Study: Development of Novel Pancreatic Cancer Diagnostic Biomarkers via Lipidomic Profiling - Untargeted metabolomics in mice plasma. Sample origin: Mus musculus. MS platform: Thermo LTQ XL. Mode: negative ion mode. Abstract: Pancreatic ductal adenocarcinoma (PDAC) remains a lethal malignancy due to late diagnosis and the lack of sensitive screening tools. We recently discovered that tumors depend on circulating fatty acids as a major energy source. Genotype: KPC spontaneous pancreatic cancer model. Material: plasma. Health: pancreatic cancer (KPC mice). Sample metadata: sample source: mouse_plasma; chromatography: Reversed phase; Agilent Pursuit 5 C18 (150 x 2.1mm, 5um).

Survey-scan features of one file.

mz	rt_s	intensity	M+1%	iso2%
299.3	247	4.1e5	-	-
285.2	247	2.8e5	-	-
530.3	247	2.1e5	-	-
297.2	248	1.2e5	-	-
556.3	249	1.2e5	-	-
566.3	250	1.9e6	27	-
173.0	250	1.5e5	-	-
506.3	250	1.3e5	-	-
281.2	250	1.2e5	-	-
478.3	251	6.8e5	24	-
271.2	253	5.3e5	-	-
465.3	253	3.9e6	29	5
479.3	253	1.6e5	-	-
377.3	254	3.7e5	-	-
433.3	254	9.8e5	26	-
298.2	254	9.7e5	-	-
493.4	255	1.3e5	-	-
349.2	257	1.5e5	-	-
169.0	258	1.2e5	-	-
173.0	258	8.8e4	-	-
592.4	258	9.6e4	-	-
554.3	259	2.2e5	-	-
447.3	260	3.0e6	28	5
312.3	260	2.5e6	19	-
268.2	260	1.3e6	17	-
526.3	263	1.4e5	-	-
327.2	264	2.1e6	22	-
283.2	264	1.7e5	-	-
395.2	264	1.1e5	-	-
191.0	265	6.3e5	-	-
669.6	265	3.0e5	38	-
569.4	265	1.9e5	-	-
745.6	265	1.9e5	-	-
659.5	266	2.1e5	-	-
303.2	268	4.9e5	-	-
349.3	269	1.2e6	20	29
113.0	269	3.4e5	-	-
363.2	269	1.5e6	-	-
363.2	271	4.8e6	22	-
347.3	271	1.1e6	23	-
299.3	271	3.9e5	-	-
327.3	271	3.5e5	-	-
313.3	271	3.1e5	-	-
279.2	272	1.4e6	19	-
405.3	272	3.8e5	-	-
282.2	272	3.8e5	-	-
480.3	273	1.3e6	24	-
461.3	273	8.6e5	25	-
326.3	273	7.3e5	-	-
374.2	273	6.1e5	-	-
569.4	273	3.8e5	-	-
568.4	275	1.3e6	-	-
389.2	275	2.5e5	-	-
205.0	275	3.3e5	-	-
173.0	276	1.8e5	-	-
594.4	278	9.8e4	-	-
330.2	279	2.4e5	-	-
329.2	280	2.1e5	-	-
461.3	281	4.3e6	28	4
326.3	281	3.5e6	21	-
299.3	282	2.8e5	-	-
369.3	282	1.0e5	-	-
377.3	285	4.2e5	-	-
113.0	285	3.1e5	-	-
459.3	285	2.0e5	-	-
255.2	286	3.4e5	-	-
339.2	286	2.0e5	-	-
475.3	287	1.9e7	29	4
340.3	287	1.6e7	22	2
296.3	287	7.9e6	18	-
431.3	287	4.3e5	-	-
374.2	289	3.4e5	-	-
404.3	290	3.9e5	-	-
539.3	290	3.1e5	-	-
355.3	290	2.6e5	-	-
115.4	290	2.7e5	-	-
77.2	290	1.9e5	-	-
857.5	291	7.0e5	49	-
281.2	291	3.9e5	-	-
341.3	291	3.7e5	-	-
355.3	291	2.9e5	-	-
311.2	291	2.6e5	-	-
327.3	291	2.6e5	-	-
325.2	291	2.4e5	-	-
465.3	291	7.5e5	30	-
883.5	291	5.3e5	53	-
833.5	291	4.1e5	-	-
115.4	292	3.2e5	-	-
146.1	292	2.8e5	-	-
191.0	293	4.7e5	-	-
859.5	293	2.5e5	-	-
369.3	294	2.8e5	-	-
377.3	299	3.0e6	22	-
375.3	299	1.1e6	-	-
411.3	299	1.0e6	25	-
379.3	299	9.4e5	-	-
309.2	299	5.3e5	-	-
413.3	299	3.7e5	-	-
391.3	299	8.4e6	25	4
427.3	299	7.1e5	-	-
431.3	299	2.7e5	-	-
489.3	300	2.5e6	28	-
370.3	300	3.7e5	-	-
354.3	301	1.5e6	23	-
310.3	301	6.7e5	-	-
897.5	301	3.5e5	-	-
205.0	302	1.8e5	-	-
402.3	303	3.5e5	-	-
421.3	303	2.2e5	-	-
873.5	303	2.0e5	-	-
417.3	304	5.8e5	-	-
169.0	304	1.0e5	-	-
115.4	306	1.5e5	-	-
899.5	307	1.6e5	-	-
849.5	307	2.1e5	-	-
146.0	308	2.0e5	-	-
77.2	308	1.4e5	-	-
93.5	308	1.1e5	-	-
466.3	309	1.2e5	-	-
885.5	309	1.2e6	50	15
465.3	311	3.5e5	-	-
875.5	311	1.8e5	-	-
489.3	311	2.2e6	31	-
354.3	311	1.6e6	22	-
861.5	311	2.1e5	-	-
146.0	312	2.8e5	-	-
115.4	312	2.5e5	-	-
77.3	312	2.1e5	-	-
77.2	312	1.7e5	-	-
337.3	314	1.8e5	-	-
503.3	317	1.5e7	30	4
368.3	317	9.2e6	24	-
324.3	317	4.1e6	22	-
115.4	317	2.9e5	-	-
459.3	317	2.1e5	-	-
857.5	319	2.1e5	-	-
402.3	320	4.2e5	-	-
115.4	320	3.8e5	-	-
367.2	320	3.3e5	-	-
370.3	320	3.1e5	-	-
93.5	320	2.5e5	-	-
77.2	320	2.4e5	-	-
106.1	320	2.4e5	-	-
77.2	320	2.4e5	-	-
887.6	320	1.8e5	-	-
431.3	321	1.8e5	-	-
311.2	321	1.7e5	-	-
353.3	322	2.6e5	-	-
383.4	322	2.6e5	-	-
369.3	322	2.5e5	-	-
355.3	322	2.4e5	-	-
397.4	322	2.3e5	-	-
393.2	322	2.5e5	-	-
411.4	323	1.9e5	-	-
247.1	323	2.2e5	-	-
321.3	326	1.7e5	-	-
902.5	326	3.0e5	-	-
338.3	326	2.6e5	-	-
473.3	326	2.4e5	-	-
115.4	327	3.2e5	-	-
115.4	327	2.2e5	-	-
901.5	328	5.4e5	-	-
423.3	329	1.7e5	-	-
368.3	329	7.4e5	-	-
877.5	329	3.7e5	61	-
459.3	329	2.9e5	-	-
503.3	330	1.3e6	31	-
419.3	331	9.9e6	27	5
439.3	331	1.8e6	27	-
403.3	331	1.2e6	29	-
455.3	331	1.2e6	25	-
337.3	331	6.6e5	-	-
441.3	331	6.5e5	-	-
457.3	331	4.1e5	-	-
487.3	333	4.5e5	29	-
352.3	334	4.8e5	-	-
370.3	334	3.0e5	-	-
579.4	334	1.5e5	-	-
405.3	334	1.3e5	-	-
386.3	335	2.2e5	-	-
521.3	335	1.1e5	-	-
449.3	336	5.1e5	27	-
397.4	337	1.3e5	-	-
411.4	337	1.1e5	-	-
481.3	338	3.9e5	28	30
445.3	338	3.2e6	28	5
383.4	340	1.4e5	-	-
369.3	340	1.3e5	-	-
115.4	340	1.1e5	-	-
146.0	340	9.8e4	-	-
425.4	340	9.8e4	-	-
402.3	341	1.1e5	-	-
433.3	342	5.1e5	24	-
339.3	342	6.4e4	-	-
469.3	342	1.8e5	-	-
169.0	342	1.3e5	-	-
885.6	344	1.6e5	56	-
419.3	345	1.6e5	-	-
77.2	345	6.9e4	-	-
352.3	346	1.9e6	-	-
